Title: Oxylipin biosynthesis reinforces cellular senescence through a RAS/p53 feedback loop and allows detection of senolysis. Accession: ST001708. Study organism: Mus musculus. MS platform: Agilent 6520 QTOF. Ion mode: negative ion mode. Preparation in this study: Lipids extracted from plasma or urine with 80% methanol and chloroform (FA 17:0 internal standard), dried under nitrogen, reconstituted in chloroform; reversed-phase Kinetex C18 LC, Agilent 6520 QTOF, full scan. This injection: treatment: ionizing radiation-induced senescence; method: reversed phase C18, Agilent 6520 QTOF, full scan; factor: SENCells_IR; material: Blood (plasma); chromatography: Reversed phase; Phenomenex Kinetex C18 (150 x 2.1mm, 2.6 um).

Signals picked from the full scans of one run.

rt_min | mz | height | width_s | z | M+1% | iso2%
29.19 | 753.547 | 1.4e3 | 9 | - | - | -
29.19 | 851.616 | 1.3e3 | 9 | - | - | -
29.19 | 567.425 | 1.0e3 | 11 | - | - | -
29.19 | 705.566 | 9.2e2 | 4 | - | - | -
29.21 | 313.300 | 2.0e3 | 10 | - | - | -
29.21 | 701.556 | 1.8e3 | 36 | - | - | -
29.21 | 732.504 | 1.2e3 | 32 | - | - | -
29.21 | 509.420 | 1.1e3 | 9 | - | - | -
29.22 | 111.079 | 1.4e3 | 12 | - | - | -
29.22 | 282.250 | 1.0e3 | 22 | - | - | -
29.24 | 200.120 | 2.2e3 | 37 | - | - | -
29.24 | 762.549 | 1.9e3 | 9 | - | - | -
29.24 | 642.568 | 1.9e3 | 12 | - | - | -
29.24 | 826.598 | 1.6e3 | 25 | - | - | -
29.24 | 625.475 | 1.4e3 | 11 | - | - | -
29.24 | 623.491 | 1.3e3 | 12 | - | - | -
29.24 | 187.100 | 1.2e3 | 6 | - | - | -
29.24 | 814.552 | 1.2e3 | 25 | - | - | -
29.24 | 677.563 | 1.2e3 | 15 | - | - | -
29.24 | 877.673 | 1.1e3 | 17 | - | - | -
29.24 | 854.605 | 9.9e2 | 12 | - | - | -
29.24 | 1038.238 | 9.8e2 | 12 | - | - | -
29.24 | 241.212 | 9.1e2 | 10 | - | - | -
29.26 | 297.240 | 1.5e3 | 11 | - | - | -
29.26 | 227.195 | 1.0e3 | 13 | - | - | -
29.26 | 525.405 | 8.0e2 | 14 | - | - | -
29.28 | 704.529 | 2.0e3 | 33 | - | - | -
29.28 | 730.564 | 1.7e3 | 15 | - | - | -
29.28 | 137.095 | 1.5e3 | 27 | - | - | -
29.28 | 253.212 | 1.4e3 | 8 | - | - | -
29.28 | 739.542 | 1.4e3 | 11 | - | - | -
29.28 | 493.422 | 1.3e3 | 16 | - | - | -
29.28 | 143.104 | 1.3e3 | 113 | - | - | -
29.28 | 507.434 | 1.3e3 | 14 | - | - | -
29.28 | 1122.013 | 9.4e2 | 9 | - | - | -
29.28 | 127.109 | 8.8e2 | 11 | - | - | -
29.29 | 1037.238 | 2.3e3 | 42 | - | - | -
29.29 | 779.579 | 2.1e3 | 22 | - | - | -
29.29 | 859.610 | 2.1e3 | 12 | - | - | -
29.29 | 860.566 | 1.6e3 | 14 | - | - | -
